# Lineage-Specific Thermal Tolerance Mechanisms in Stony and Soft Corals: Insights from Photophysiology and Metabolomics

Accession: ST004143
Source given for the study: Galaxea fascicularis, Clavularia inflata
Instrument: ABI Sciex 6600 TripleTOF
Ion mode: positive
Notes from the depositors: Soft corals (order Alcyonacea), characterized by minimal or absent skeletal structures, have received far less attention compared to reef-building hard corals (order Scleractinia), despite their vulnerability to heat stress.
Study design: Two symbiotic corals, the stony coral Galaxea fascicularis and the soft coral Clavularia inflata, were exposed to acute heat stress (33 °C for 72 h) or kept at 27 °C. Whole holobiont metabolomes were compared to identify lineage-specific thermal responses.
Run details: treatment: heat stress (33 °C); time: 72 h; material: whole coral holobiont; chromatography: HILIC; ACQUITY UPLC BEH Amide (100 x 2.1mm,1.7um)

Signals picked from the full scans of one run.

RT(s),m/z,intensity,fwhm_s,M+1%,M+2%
232,127.063,9.8e5,5,-,-
233,98.097,9.1e5,5,-,-
234,206.102,3.5e6,5,-,-
234,800.604,3.4e6,3,53,-
234,796.621,3.2e6,3,42,-
234,154.053,3.1e6,3,-,-
234,337.321,2.9e6,8,25,-
234,518.169,8.9e5,5,-,-
234,100.112,4.8e6,9,9,-
234,295.122,2.0e6,3,-,-
234,722.461,1.7e6,4,-,-
235,247.167,2.0e6,39,-,-
235,172.097,1.2e6,3,-,-
235,444.259,1.2e6,3,-,-
236,226.144,5.2e6,7,12,-
236,512.335,1.6e6,5,28,-
236,743.404,1.4e6,5,43,-
236,227.066,1.1e6,5,-,-
236,176.074,8.9e5,3,-,-
237,158.118,1.2e7,4,8,-
237,98.975,9.9e6,10,-,-
237,98.071,5.4e6,4,-,-
237,177.066,2.7e6,25,-,-
237,290.171,8.4e5,5,-,-
238,126.077,5.3e6,5,-,-
238,197.214,1.0e6,7,-,-
238,162.055,9.0e5,23,-,-
240,190.051,3.8e6,3,-,-
240,387.123,3.1e6,3,-,-
240,280.070,1.6e6,5,-,-
240,206.025,1.6e6,4,-,-
240,173.128,9.3e5,30,-,-
240,498.342,8.9e5,7,-,-
240,131.129,8.4e5,27,-,-
240,614.206,8.5e6,3,-,-
240,256.133,7.7e6,3,-,-
240,180.063,3.2e6,7,-,-
240,298.080,2.8e6,4,14,14
240,321.097,2.4e6,4,18,-
240,355.153,2.1e6,3,-,-
240,377.135,1.6e6,3,-,-
240,242.117,1.6e6,4,-,-
240,296.048,1.4e6,5,31,-
240,337.074,1.3e6,5,-,-
240,328.212,1.2e6,3,-,-
241,217.129,4.4e6,3,-,-
241,436.215,1.2e6,9,26,-
242,150.077,3.3e6,10,-,-
242,380.364,2.1e6,14,28,-
242,176.092,4.7e6,9,8,-
242,368.363,2.6e6,7,24,-
242,144.102,1.4e6,5,-,-
242,274.140,9.4e5,5,-,-
243,100.076,2.5e6,11,-,-
244,98.975,1.0e7,5,-,-
244,480.332,1.4e6,3,-,-
244,170.140,1.2e6,3,-,-
244,192.102,1.0e6,4,-,-
244,202.118,9.3e5,9,-,-
244,216.098,3.6e6,11,10,-
244,112.076,1.2e6,9,-,-
244,317.171,1.0e6,3,-,-
245,279.134,2.0e6,4,-,-
245,237.079,1.2e6,7,-,-
246,249.090,1.6e6,4,-,-
246,112.051,4.2e6,11,-,-
247,83.060,8.2e6,22,-,-
247,98.071,6.2e6,13,-,-
247,126.077,6.1e6,18,-,-
247,97.076,4.4e6,23,-,-
247,138.103,1.7e6,17,-,-
247,244.093,9.2e5,11,-,-
248,122.071,4.9e6,44,-,-
248,190.119,3.0e6,3,-,-
248,181.097,6.1e6,4,-,-
248,227.139,1.1e6,16,-,-
249,489.179,2.2e6,4,28,-
249,397.199,1.0e6,26,-,-
250,315.195,7.6e6,9,20,-
250,299.200,3.4e6,3,16,-
250,433.270,1.9e6,19,-,-
250,251.179,1.6e6,8,-,-
250,279.174,1.5e6,10,-,-
250,298.274,1.4e6,3,-,-
250,271.169,9.6e5,9,-,-
250,280.263,8.9e5,2,-,-
250,237.123,8.2e5,3,-,-
251,98.097,4.9e6,4,-,-
251,108.056,3.7e6,24,-,-
251,196.094,2.2e6,4,-,-
253,215.103,4.2e6,7,11,-
253,74.097,3.4e6,7,-,-
253,259.201,3.3e6,3,-,-
254,176.128,2.0e6,4,-,-
254,244.154,1.1e6,3,-,-
254,226.144,1.6e6,5,-,-
254,181.061,1.1e6,8,-,-
255,234.149,6.9e6,4,15,-
255,274.274,1.2e6,15,-,-
255,75.055,9.7e5,9,-,-
